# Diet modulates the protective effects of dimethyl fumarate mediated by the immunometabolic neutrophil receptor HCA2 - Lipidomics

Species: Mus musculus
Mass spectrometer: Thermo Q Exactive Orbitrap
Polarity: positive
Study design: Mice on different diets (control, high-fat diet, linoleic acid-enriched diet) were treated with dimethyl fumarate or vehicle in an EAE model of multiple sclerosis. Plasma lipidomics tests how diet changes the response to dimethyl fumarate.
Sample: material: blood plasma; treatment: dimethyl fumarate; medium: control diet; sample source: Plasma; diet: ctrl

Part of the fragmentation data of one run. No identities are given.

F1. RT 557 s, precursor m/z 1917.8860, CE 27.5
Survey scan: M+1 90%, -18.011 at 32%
BIG PEAKS, >25%: m/z 146.9824 184.0742 575.5062 597.4872 598.4914 721.4806 780.5560
MID-SIZE PEAKS, 5-25%: m/z 198.0890 722.4874 781.5516

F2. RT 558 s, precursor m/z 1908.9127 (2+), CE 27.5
BIG PEAKS, >25%: m/z 597.4866 721.4833 758.5699 759.5734 780.5516 784.5972
MID-SIZE PEAKS, 5-25%: m/z 273.8936 503.3443 598.4968 655.6669

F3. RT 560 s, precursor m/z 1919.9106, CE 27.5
BIG PEAKS, >25%: m/z 184.0739 597.4902 721.4818 780.5580
MID-SIZE PEAKS, 5-25%: m/z 146.9816 575.5079 576.5092 598.4926 722.4821 747.5099

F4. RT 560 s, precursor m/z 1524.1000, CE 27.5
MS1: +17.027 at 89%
BIG PEAKS, >25%: m/z 184.0740
MID-SIZE PEAKS, 5-25%: m/z 185.0774
SMALL PEAKS, <5%: m/z 125.0003 758.5673 759.5657 784.5823 785.5873

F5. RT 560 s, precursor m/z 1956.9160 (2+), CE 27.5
BIG PEAKS, >25%: m/z 597.4872 623.5030 624.5061 721.4806 747.4961 780.5529 781.5579 806.5689 807.5713
MID-SIZE PEAKS, 5-25%: m/z 748.5002

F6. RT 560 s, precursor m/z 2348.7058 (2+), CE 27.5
BIG PEAKS, >25%: m/z 597.4874 623.5040 721.4805 747.4968 780.5532 806.5685 807.5717
MID-SIZE PEAKS, 5-25%: m/z 624.5048 722.4874 781.5535

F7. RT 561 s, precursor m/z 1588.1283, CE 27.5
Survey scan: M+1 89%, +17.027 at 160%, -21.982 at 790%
BIG PEAKS, >25%: m/z 146.9823 184.0744 597.4882 621.4896 623.5016 647.5049 721.4778 747.5030 780.5590 806.5687

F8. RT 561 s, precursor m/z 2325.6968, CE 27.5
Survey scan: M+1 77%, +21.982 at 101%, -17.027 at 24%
BIG PEAKS, >25%: m/z 184.0739 597.4861 598.4898 721.4789 780.5556 806.5705
MID-SIZE PEAKS, 5-25%: m/z 575.5046 623.5027 722.4788 781.5531

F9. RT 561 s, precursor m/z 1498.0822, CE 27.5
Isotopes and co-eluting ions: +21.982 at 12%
BIG PEAKS, >25%: m/z 184.0740
SMALL PEAKS, <5%: m/z 125.0001 382.0898 551.5115 758.5648 1013.9901 1212.7175

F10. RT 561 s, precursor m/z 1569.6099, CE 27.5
BIG PEAKS, >25%: m/z 184.0740
MID-SIZE PEAKS, 5-25%: m/z 185.0774
SMALL PEAKS, <5%: m/z 125.0002 198.0897 784.5890 785.5909

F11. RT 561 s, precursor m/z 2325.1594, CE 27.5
BIG PEAKS, >25%: m/z 184.0740 597.4896 598.4915 623.5004 624.5101 721.4803 747.4970 780.5540 781.5551 806.5669

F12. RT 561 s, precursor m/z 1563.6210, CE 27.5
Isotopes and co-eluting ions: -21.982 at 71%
BIG PEAKS, >25%: m/z 146.9823 184.0743 575.5077 597.4885 621.4855 623.5013 721.4791 747.4951 780.5554 806.5728

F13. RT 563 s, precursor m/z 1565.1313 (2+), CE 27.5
BIG PEAKS, >25%: m/z 597.4874 598.4903 623.5033 624.5068 721.4813 747.4957 780.5549 781.5580 806.5701 807.5724

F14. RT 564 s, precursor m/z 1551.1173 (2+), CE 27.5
BIG PEAKS, >25%: m/z 597.4861 623.5059 721.4788 747.4943 780.5538 784.5849 785.5943 806.5704
MID-SIZE PEAKS, 5-25%: m/z 598.4924 722.4899

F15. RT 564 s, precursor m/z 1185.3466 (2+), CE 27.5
BIG PEAKS, >25%: m/z 597.4866 623.5035 624.5047 721.4813 747.4951 780.5554 806.5699
MID-SIZE PEAKS, 5-25%: m/z 601.5208 748.4996 807.5725

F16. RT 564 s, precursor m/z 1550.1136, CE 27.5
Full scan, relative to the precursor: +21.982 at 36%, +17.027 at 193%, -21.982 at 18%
BIG PEAKS, >25%: m/z 184.0740
SMALL PEAKS, <5%: m/z 125.0002 146.9822 575.5095 597.4894 598.4969 623.5048 721.4857 780.5562 784.5905

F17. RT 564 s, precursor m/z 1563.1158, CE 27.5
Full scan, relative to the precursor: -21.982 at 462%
BIG PEAKS, >25%: m/z 146.9823 184.0738 597.4883 598.4940 621.4886 623.5020 721.4819 780.5583
MID-SIZE PEAKS, 5-25%: m/z 745.4751 781.5549

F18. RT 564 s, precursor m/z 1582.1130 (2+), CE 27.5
BIG PEAKS, >25%: m/z 597.4901 598.4894 623.5038 721.4782 747.5010 780.5458 781.5681 806.5709 807.5742 1875.2876

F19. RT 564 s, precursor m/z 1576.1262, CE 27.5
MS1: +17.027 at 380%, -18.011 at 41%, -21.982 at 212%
BIG PEAKS, >25%: m/z 146.9820 184.0740 597.4902
MID-SIZE PEAKS, 5-25%: m/z 623.5060 624.5074 721.4824 747.5081 780.5492 781.5866 1120.2689

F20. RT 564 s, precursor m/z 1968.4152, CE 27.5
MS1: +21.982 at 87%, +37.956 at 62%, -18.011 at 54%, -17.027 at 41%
BIG PEAKS, >25%: m/z 146.9823 184.0736 597.4859 598.4919 623.5038 624.5074 721.4814 747.4930 780.5566 806.5699

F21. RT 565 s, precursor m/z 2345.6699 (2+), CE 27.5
BIG PEAKS, >25%: m/z 597.4912 623.5017 721.4808 780.5594 781.5544 806.5706 807.5631 4584.5923
MID-SIZE PEAKS, 5-25%: m/z 598.4925 1768.3168

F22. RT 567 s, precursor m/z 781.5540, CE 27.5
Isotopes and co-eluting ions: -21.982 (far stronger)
BIG PEAKS, >25%: m/z 86.0967 146.9823 598.4905
MID-SIZE PEAKS, 5-25%: m/z 184.0740 576.5092 597.4879 722.4839
SMALL PEAKS, <5%: m/z 81.0701 87.1001 147.9854

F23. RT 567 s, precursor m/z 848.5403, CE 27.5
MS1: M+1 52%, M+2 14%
BIG PEAKS, >25%: m/z 86.0967 146.9823 184.0740 575.5052 597.4866 721.4837 780.5536
MID-SIZE PEAKS, 5-25%: m/z 91.9537 185.0774 186.0788

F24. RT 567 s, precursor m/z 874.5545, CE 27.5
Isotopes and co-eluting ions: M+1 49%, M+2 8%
BIG PEAKS, >25%: m/z 86.0967 146.9822 601.5205 623.5029 747.4964 806.5690
MID-SIZE PEAKS, 5-25%: m/z 91.9488 91.9538 374.8584 623.4075

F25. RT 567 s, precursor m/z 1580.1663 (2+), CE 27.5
BIG PEAKS, >25%: m/z 592.5329 597.4866 623.5104 716.5247 721.4799 775.6020 776.6036 780.5603 796.5832 2537.2532

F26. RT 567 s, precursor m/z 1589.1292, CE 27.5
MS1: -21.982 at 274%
BIG PEAKS, >25%: m/z 146.9821 184.0739
MID-SIZE PEAKS, 5-25%: m/z 592.5308 597.4887 598.4872 623.5071 647.5049 648.5037 721.4817 780.5591

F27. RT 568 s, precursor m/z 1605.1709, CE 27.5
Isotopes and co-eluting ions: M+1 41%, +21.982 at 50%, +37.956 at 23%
BIG PEAKS, >25%: m/z 184.0741
MID-SIZE PEAKS, 5-25%: m/z 146.9820 185.0770 597.4913 716.5266 1270.6768 1376.5366
SMALL PEAKS, <5%: m/z 233.5208 237.8822 647.5120

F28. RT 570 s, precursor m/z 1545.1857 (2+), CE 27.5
BIG PEAKS, >25%: m/z 592.5271 593.5346 716.5232 717.5294 753.6154 775.5982 776.6044 792.5905
MID-SIZE PEAKS, 5-25%: m/z 623.5031 747.4968

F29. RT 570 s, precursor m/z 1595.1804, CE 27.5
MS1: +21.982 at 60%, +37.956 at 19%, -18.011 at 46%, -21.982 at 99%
BIG PEAKS, >25%: m/z 184.0739
MID-SIZE PEAKS, 5-25%: m/z 146.9821 185.0777 592.5334
SMALL PEAKS, <5%: m/z 124.9998 198.0896 659.5034 716.5300 775.5961 843.3987

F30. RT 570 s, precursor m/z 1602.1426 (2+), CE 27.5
BIG PEAKS, >25%: m/z 592.5365 593.5426 716.5267 717.5338 721.4850 747.5018 775.6041 776.6040 780.5507 1002.8028

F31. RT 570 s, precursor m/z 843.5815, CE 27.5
BIG PEAKS, >25%: m/z 184.0739
MID-SIZE PEAKS, 5-25%: m/z 86.0967 146.9822 185.0778 570.5479 592.5316 716.5229 775.5946
SMALL PEAKS, <5%: m/z 91.9481 91.9546

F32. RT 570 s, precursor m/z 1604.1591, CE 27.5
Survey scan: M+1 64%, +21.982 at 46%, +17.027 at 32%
BIG PEAKS, >25%: m/z 184.0739 575.5054
MID-SIZE PEAKS, 5-25%: m/z 146.9818 507.8231 576.5070 592.5414 711.5717 742.6485 1344.4984
SMALL PEAKS, <5%: m/z 384.1681

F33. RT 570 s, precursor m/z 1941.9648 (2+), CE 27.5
BIG PEAKS, >25%: m/z 592.5284 623.5027 716.5216 717.5358 747.4963 775.5995 776.6003 780.5599
MID-SIZE PEAKS, 5-25%: m/z 597.4924 986.9847

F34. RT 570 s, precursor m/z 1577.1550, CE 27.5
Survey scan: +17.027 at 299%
BIG PEAKS, >25%: m/z 184.0739
MID-SIZE PEAKS, 5-25%: m/z 146.9816 185.0778
SMALL PEAKS, <5%: m/z 124.9999 198.0900 290.3012 299.4012 329.0756 597.4849 665.7247

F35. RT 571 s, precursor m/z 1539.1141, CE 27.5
BIG PEAKS, >25%: m/z 184.0740
MID-SIZE PEAKS, 5-25%: m/z 185.0775
SMALL PEAKS, <5%: m/z 125.0003 186.0785 198.0894 785.5878

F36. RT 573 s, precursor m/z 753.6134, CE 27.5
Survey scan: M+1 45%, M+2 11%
BIG PEAKS, >25%: m/z 184.0740
SMALL PEAKS, <5%: m/z 86.0967 125.0000

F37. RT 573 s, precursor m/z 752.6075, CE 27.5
BIG PEAKS, >25%: m/z 184.0740
SMALL PEAKS, <5%: m/z 86.0967 91.9516 125.0004

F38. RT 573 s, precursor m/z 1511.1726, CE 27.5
BIG PEAKS, >25%: m/z 184.0740
SMALL PEAKS, <5%: m/z 125.0001 185.0774 198.0898 753.6151 758.5712

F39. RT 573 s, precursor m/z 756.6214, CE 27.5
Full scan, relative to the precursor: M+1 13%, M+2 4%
BIG PEAKS, >25%: m/z 184.0741 185.0776 186.0785
SMALL PEAKS, <5%: m/z 60.0811 86.0968 91.9490 125.0004 187.0820

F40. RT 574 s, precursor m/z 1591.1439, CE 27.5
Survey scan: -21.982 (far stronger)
BIG PEAKS, >25%: m/z 184.0740
MID-SIZE PEAKS, 5-25%: m/z 185.0768 623.5082
SMALL PEAKS, <5%: m/z 124.9998 146.9817 354.7238 857.4155 948.5386 1161.1714 1236.9016

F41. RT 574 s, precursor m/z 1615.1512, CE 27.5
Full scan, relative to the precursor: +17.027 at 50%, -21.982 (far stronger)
BIG PEAKS, >25%: m/z 184.0742
MID-SIZE PEAKS, 5-25%: m/z 146.9820 271.0583 279.9841 309.3748 318.9847 342.6829 623.5037 647.5031 831.8020

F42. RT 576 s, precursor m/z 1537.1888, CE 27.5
BIG PEAKS, >25%: m/z 184.0740
SMALL PEAKS, <5%: m/z 125.0002 198.0896 753.6163 784.5877

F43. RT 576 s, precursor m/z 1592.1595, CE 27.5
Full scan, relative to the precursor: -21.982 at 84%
BIG PEAKS, >25%: m/z 184.0740
SMALL PEAKS, <5%: m/z 125.0002 198.0898 784.5901 808.5835

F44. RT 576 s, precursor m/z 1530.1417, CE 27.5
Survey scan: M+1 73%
BIG PEAKS, >25%: m/z 184.0740
SMALL PEAKS, <5%: m/z 125.0001 198.0893 593.5352 746.5672 784.5793

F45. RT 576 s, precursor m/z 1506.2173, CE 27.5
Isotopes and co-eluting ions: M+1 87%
BIG PEAKS, >25%: m/z 184.0740
SMALL PEAKS, <5%: m/z 125.0003 198.0899 753.6150

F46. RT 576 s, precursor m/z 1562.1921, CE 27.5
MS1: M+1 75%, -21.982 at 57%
BIG PEAKS, >25%: m/z 184.0740
MID-SIZE PEAKS, 5-25%: m/z 185.0775
SMALL PEAKS, <5%: m/z 125.0002 198.0896 753.6155 754.6226 808.5887 809.5911

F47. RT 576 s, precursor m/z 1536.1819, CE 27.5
BIG PEAKS, >25%: m/z 184.0740
SMALL PEAKS, <5%: m/z 125.0003 185.0779 198.0895 752.5990 784.5896

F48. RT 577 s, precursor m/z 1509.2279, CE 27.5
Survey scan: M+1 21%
BIG PEAKS, >25%: m/z 184.0740
MID-SIZE PEAKS, 5-25%: m/z 185.0776 186.0784
SMALL PEAKS, <5%: m/z 104.1074 125.0004 198.0896 754.6136 755.6191 756.6251

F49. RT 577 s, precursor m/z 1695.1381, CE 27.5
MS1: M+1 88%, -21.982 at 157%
BIG PEAKS, >25%: m/z 184.0739
MID-SIZE PEAKS, 5-25%: m/z 623.5025 624.5031
SMALL PEAKS, <5%: m/z 124.9996 146.9823 601.5264 747.4956 806.5602 807.5768 808.5776

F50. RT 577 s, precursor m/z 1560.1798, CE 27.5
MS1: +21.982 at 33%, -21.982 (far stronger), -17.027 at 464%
BIG PEAKS, >25%: m/z 184.0739
SMALL PEAKS, <5%: m/z 146.9816 198.0891 593.5334 623.5082 624.5056 808.5800 901.4603 1386.0315 1452.7051

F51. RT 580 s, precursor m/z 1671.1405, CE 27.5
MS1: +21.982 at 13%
BIG PEAKS, >25%: m/z 184.0740
SMALL PEAKS, <5%: m/z 125.0002 185.0775 784.5870 785.5959

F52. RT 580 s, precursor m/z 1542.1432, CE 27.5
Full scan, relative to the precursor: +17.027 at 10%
BIG PEAKS, >25%: m/z 184.0739
SMALL PEAKS, <5%: m/z 125.0002 185.0767 198.0895 758.5775 784.5853

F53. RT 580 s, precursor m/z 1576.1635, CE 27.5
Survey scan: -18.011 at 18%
BIG PEAKS, >25%: m/z 184.0740
SMALL PEAKS, <5%: m/z 124.9998 185.0768 198.0907 444.3540 792.5865 1138.0881

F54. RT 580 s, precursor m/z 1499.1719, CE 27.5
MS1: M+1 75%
BIG PEAKS, >25%: m/z 184.0740
SMALL PEAKS, <5%: m/z 104.1077 118.9518 125.0004 198.0908 746.5746 753.6012 763.3444 765.8035 819.9352

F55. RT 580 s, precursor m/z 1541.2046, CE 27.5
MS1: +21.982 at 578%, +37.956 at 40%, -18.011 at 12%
BIG PEAKS, >25%: m/z 184.0740
MID-SIZE PEAKS, 5-25%: m/z 185.0775 186.0782
SMALL PEAKS, <5%: m/z 125.0004 198.0900 474.6126

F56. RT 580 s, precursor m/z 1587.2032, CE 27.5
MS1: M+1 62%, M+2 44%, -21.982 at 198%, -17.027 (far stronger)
BIG PEAKS, >25%: m/z 184.0739
SMALL PEAKS, <5%: m/z 124.9996 185.0770 202.5698 372.3526 389.0036 671.1468 753.6124 834.5986 846.3879

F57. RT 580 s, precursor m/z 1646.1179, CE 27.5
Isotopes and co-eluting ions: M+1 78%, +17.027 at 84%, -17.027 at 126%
BIG PEAKS, >25%: m/z 184.0739
MID-SIZE PEAKS, 5-25%: m/z 185.0769
SMALL PEAKS, <5%: m/z 124.9998 291.9978 318.2487 532.5939 624.2083 743.5663 863.2532 1569.5814

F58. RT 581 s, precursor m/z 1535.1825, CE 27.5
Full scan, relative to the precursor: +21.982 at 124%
BIG PEAKS, >25%: m/z 184.0740
MID-SIZE PEAKS, 5-25%: m/z 185.0779
SMALL PEAKS, <5%: m/z 125.0002 184.0502 214.7032 247.9827 333.5658 624.9915 753.6201 907.1035

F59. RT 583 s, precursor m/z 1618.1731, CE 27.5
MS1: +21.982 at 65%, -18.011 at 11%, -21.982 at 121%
BIG PEAKS, >25%: m/z 184.0740
SMALL PEAKS, <5%: m/z 125.0003 146.9822 185.0774 198.0896 808.5945 810.6095

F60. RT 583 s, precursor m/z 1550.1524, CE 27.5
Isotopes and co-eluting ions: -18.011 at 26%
BIG PEAKS, >25%: m/z 184.0739
MID-SIZE PEAKS, 5-25%: m/z 185.0777
SMALL PEAKS, <5%: m/z 125.0000 198.0895 766.5821 767.5760 784.6065 785.5877

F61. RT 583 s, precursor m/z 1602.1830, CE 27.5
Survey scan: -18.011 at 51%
BIG PEAKS, >25%: m/z 184.0740
SMALL PEAKS, <5%: m/z 125.0002 146.9823 164.2351 511.7151 623.5060 647.0771 649.2374 1073.9833 1315.5757

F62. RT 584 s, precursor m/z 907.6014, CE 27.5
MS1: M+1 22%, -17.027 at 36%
BIG PEAKS, >25%: m/z 91.9512
MID-SIZE PEAKS, 5-25%: m/z 293.7372 318.3162 330.0761 359.7747 474.8058 504.8161 866.5397

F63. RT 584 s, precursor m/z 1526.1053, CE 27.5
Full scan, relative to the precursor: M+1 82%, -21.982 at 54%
BIG PEAKS, >25%: m/z 184.0740
SMALL PEAKS, <5%: m/z 125.0002 185.0772 198.0894 227.8424 458.3442 784.5819 1195.3088 1241.5269

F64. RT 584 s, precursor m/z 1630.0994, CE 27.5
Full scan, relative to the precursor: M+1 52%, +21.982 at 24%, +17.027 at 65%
BIG PEAKS, >25%: m/z 184.0738 601.5204 602.5248
MID-SIZE PEAKS, 5-25%: m/z 254.5748 331.0341 430.7822 455.0392 787.8400 919.4689 1232.3002

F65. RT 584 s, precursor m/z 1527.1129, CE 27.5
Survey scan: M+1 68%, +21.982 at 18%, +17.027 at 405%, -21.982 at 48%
BIG PEAKS, >25%: m/z 184.0740
MID-SIZE PEAKS, 5-25%: m/z 185.0777
SMALL PEAKS, <5%: m/z 125.0002 316.2411 434.7109 528.4906 710.7411 753.5999 960.8166

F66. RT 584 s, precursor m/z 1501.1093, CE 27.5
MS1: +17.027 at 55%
BIG PEAKS, >25%: m/z 184.0739
SMALL PEAKS, <5%: m/z 121.9181 125.0010 133.7654 134.7289 185.0776 214.2474 264.3254 518.9608 1308.4049

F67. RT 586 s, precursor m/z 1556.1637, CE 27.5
BIG PEAKS, >25%: m/z 184.0740
SMALL PEAKS, <5%: m/z 125.0001 184.0981 185.0770 198.0903 202.4267 436.0508 772.5991 784.5853

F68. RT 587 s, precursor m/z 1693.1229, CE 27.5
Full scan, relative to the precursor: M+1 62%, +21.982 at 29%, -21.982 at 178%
BIG PEAKS, >25%: m/z 146.9819 623.5017 747.5028 806.5732
MID-SIZE PEAKS, 5-25%: m/z 184.0739 344.1121 352.0696 475.3793 601.5231 902.5710

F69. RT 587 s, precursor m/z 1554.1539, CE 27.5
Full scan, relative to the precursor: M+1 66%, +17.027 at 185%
BIG PEAKS, >25%: m/z 184.0739
MID-SIZE PEAKS, 5-25%: m/z 146.9823 623.5074
SMALL PEAKS, <5%: m/z 125.0001 156.4654 185.0767 281.8262 359.6311 407.3951 597.4977

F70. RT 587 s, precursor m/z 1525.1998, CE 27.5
BIG PEAKS, >25%: m/z 184.0740
SMALL PEAKS, <5%: m/z 125.0012 145.3521 146.9828 185.0776 190.2393 338.8620 340.0395 485.7392 522.4366

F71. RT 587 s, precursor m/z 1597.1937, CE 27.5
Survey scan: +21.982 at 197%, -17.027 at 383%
BIG PEAKS, >25%: m/z 184.0740
MID-SIZE PEAKS, 5-25%: m/z 146.9817 185.0780 186.0781 623.5050
SMALL PEAKS, <5%: m/z 124.9998 226.9627 421.5575 836.0584 848.3917

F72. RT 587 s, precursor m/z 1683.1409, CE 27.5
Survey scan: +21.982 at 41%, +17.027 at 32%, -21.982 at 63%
BIG PEAKS, >25%: m/z 184.0739
MID-SIZE PEAKS, 5-25%: m/z 146.9819 592.5327 623.5085 649.5179 726.7219 778.6228 796.5945 1098.8702 1177.5770

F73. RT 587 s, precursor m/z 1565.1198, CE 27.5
BIG PEAKS, >25%: m/z 184.0739
MID-SIZE PEAKS, 5-25%: m/z 146.9821 185.0768 597.4884 623.5068 624.5108
SMALL PEAKS, <5%: m/z 198.0901 721.4825 747.4919 807.5761

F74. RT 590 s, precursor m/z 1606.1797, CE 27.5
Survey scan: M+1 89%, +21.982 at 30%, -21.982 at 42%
BIG PEAKS, >25%: m/z 184.0739
SMALL PEAKS, <5%: m/z 124.9994 146.9819 542.2911 611.4971 736.4969 796.5786 810.6056 832.5759 1039.7905

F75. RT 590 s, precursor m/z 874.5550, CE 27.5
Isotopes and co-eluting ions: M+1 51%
BIG PEAKS, >25%: m/z 86.0966 146.9823 623.5026 747.5008 806.5672
MID-SIZE PEAKS, 5-25%: m/z 91.9503 240.0571 313.2777 601.5188
SMALL PEAKS, <5%: m/z 125.1576

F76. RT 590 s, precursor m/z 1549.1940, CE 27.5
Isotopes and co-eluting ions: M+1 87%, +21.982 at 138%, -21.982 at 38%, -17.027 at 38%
BIG PEAKS, >25%: m/z 184.0741
SMALL PEAKS, <5%: m/z 146.9815 237.1625 256.0934 660.7510 796.5981 829.7133 987.9599 993.0211 1520.7867

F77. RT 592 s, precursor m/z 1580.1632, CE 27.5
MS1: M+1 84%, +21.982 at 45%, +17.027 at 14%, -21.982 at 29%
BIG PEAKS, >25%: m/z 184.0740
SMALL PEAKS, <5%: m/z 124.9999 146.9817 198.0902 206.1968 387.6966 411.4023 623.5089

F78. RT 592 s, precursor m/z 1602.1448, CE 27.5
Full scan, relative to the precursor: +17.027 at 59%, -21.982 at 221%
BIG PEAKS, >25%: m/z 146.9823 184.0742 623.5020 635.5016 747.4896 759.4969 806.5744
MID-SIZE PEAKS, 5-25%: m/z 400.6588 613.5212 818.5701

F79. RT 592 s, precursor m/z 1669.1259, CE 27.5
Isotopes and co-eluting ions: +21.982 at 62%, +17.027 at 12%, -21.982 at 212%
BIG PEAKS, >25%: m/z 146.9818 184.0741 623.5009 747.4963 806.5687
MID-SIZE PEAKS, 5-25%: m/z 339.2066 346.9577 601.5228 624.5069 909.4688

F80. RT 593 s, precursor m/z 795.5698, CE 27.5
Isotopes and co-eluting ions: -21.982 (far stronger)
BIG PEAKS, >25%: m/z 86.0967 146.9823 184.0740 612.5063
MID-SIZE PEAKS, 5-25%: m/z 91.9498 185.0774 186.0788 590.5247 611.5032 736.5042

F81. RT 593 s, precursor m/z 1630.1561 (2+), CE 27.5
BIG PEAKS, >25%: m/z 356.9277 390.4951 568.3895 623.4916 635.5027 649.5283 747.5001 881.0715 2458.3455

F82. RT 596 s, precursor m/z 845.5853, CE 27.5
BIG PEAKS, >25%: m/z 184.0740
MID-SIZE PEAKS, 5-25%: m/z 86.0967 91.9480 91.9545 146.9823 185.0780 662.5206
SMALL PEAKS, <5%: m/z 494.5906 661.5185 724.5203

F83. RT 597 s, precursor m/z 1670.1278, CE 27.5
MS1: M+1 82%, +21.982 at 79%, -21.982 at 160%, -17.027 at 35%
BIG PEAKS, >25%: m/z 146.9818 184.0736 623.5044 624.5095 747.4963 806.5651
MID-SIZE PEAKS, 5-25%: m/z 786.3276 971.5305 1030.7208 1093.1617

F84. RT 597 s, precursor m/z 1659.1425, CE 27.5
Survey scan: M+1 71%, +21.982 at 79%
BIG PEAKS, >25%: m/z 184.0739
MID-SIZE PEAKS, 5-25%: m/z 146.9821 176.9933 177.2869 182.3530 238.3036 313.4845 328.8274 439.0142 548.3195

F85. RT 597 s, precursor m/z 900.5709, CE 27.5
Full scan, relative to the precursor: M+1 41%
BIG PEAKS, >25%: m/z 86.0967 91.9491 146.9822 649.5160
MID-SIZE PEAKS, 5-25%: m/z 91.9552 184.0736 216.9672 627.5387 773.5064 784.6682

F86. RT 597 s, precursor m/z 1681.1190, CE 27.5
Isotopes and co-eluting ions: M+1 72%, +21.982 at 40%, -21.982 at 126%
BIG PEAKS, >25%: m/z 146.9818 184.0734 321.5521 635.5032 664.0701
MID-SIZE PEAKS, 5-25%: m/z 127.6692 234.9912 253.3098 261.5007 272.0520

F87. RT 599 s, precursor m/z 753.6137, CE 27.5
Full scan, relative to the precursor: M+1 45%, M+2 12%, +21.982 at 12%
BIG PEAKS, >25%: m/z 184.0740
SMALL PEAKS, <5%: m/z 86.0967 124.9999

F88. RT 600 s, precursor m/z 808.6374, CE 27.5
BIG PEAKS, >25%: m/z 184.0740
MID-SIZE PEAKS, 5-25%: m/z 86.0967
SMALL PEAKS, <5%: m/z 125.0002 146.9822 185.0775 625.5117

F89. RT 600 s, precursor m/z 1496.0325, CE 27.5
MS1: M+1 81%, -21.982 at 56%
BIG PEAKS, >25%: m/z 146.9824 184.0738 649.5180 650.5207
MID-SIZE PEAKS, 5-25%: m/z 257.9557 627.5337 773.5035 774.5104 832.5851 833.5875

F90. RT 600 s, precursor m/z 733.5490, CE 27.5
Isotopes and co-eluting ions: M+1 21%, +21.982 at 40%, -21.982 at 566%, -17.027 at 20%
BIG PEAKS, >25%: m/z 120.9665 164.0087 184.0739 570.5490 592.5308
MID-SIZE PEAKS, 5-25%: m/z 91.9472 91.9527 185.0780 292.3249 690.5062

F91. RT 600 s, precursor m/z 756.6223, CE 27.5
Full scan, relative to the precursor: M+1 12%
BIG PEAKS, >25%: m/z 184.0739
MID-SIZE PEAKS, 5-25%: m/z 91.9508 185.0773 186.0788
SMALL PEAKS, <5%: m/z 86.0968 146.9824 187.0820 551.5070 573.4846 614.7707

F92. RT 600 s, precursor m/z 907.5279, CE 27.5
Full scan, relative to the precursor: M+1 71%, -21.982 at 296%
BIG PEAKS, >25%: m/z 286.9913
MID-SIZE PEAKS, 5-25%: m/z 91.9522 309.2798 907.5338
SMALL PEAKS, <5%: m/z 64.9128 88.9633 89.0602 111.8633 811.8029

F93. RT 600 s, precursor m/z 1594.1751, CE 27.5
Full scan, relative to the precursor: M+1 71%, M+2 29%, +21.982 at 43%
BIG PEAKS, >25%: m/z 184.0738
MID-SIZE PEAKS, 5-25%: m/z 142.8116 146.9815 187.6003 189.8515 286.3513 575.2266 758.2887 932.9994
SMALL PEAKS, <5%: m/z 160.4322

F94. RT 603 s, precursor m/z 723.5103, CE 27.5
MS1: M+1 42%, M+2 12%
BIG PEAKS, >25%: m/z 495.2674 551.3301 607.3928
MID-SIZE PEAKS, 5-25%: m/z 55.0290 439.2043 663.4553
SMALL PEAKS, <5%: m/z 57.0700 59.0608 60.0560 383.1418

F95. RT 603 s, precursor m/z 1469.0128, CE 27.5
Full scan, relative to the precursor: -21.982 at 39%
BIG PEAKS, >25%: m/z 146.9823 623.5025 747.4990 806.5631
MID-SIZE PEAKS, 5-25%: m/z 184.0741 456.4156 601.5221 621.4837

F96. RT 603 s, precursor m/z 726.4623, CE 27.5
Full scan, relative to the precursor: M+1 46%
BIG PEAKS, >25%: m/z 685.4376
SMALL PEAKS, <5%: m/z 91.9502 496.2721 497.2738 498.2783 553.3369 554.3412 610.4015 726.4674

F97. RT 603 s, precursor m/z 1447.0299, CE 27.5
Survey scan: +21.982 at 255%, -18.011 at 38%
BIG PEAKS, >25%: m/z 184.0739
MID-SIZE PEAKS, 5-25%: m/z 253.2030 496.3275 695.6474

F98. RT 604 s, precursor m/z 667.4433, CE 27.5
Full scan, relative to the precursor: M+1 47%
BIG PEAKS, >25%: m/z 495.2676 551.3302
MID-SIZE PEAKS, 5-25%: m/z 55.0294 439.2045 498.2752 607.3952
SMALL PEAKS, <5%: m/z 383.1415 497.2740 499.2803 555.3427

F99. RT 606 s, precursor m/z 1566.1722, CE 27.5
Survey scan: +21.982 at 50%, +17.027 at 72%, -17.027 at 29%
BIG PEAKS, >25%: m/z 184.0739 611.5027
MID-SIZE PEAKS, 5-25%: m/z 146.9821 589.5223 735.4935 794.5688
SMALL PEAKS, <5%: m/z 198.0890 612.5085 731.4943 772.5906

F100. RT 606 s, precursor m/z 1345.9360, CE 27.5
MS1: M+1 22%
BIG PEAKS, >25%: m/z 495.2698 496.2718 497.2732 551.3314 552.3333 553.3354 607.3899 608.3967 609.3990 664.4550
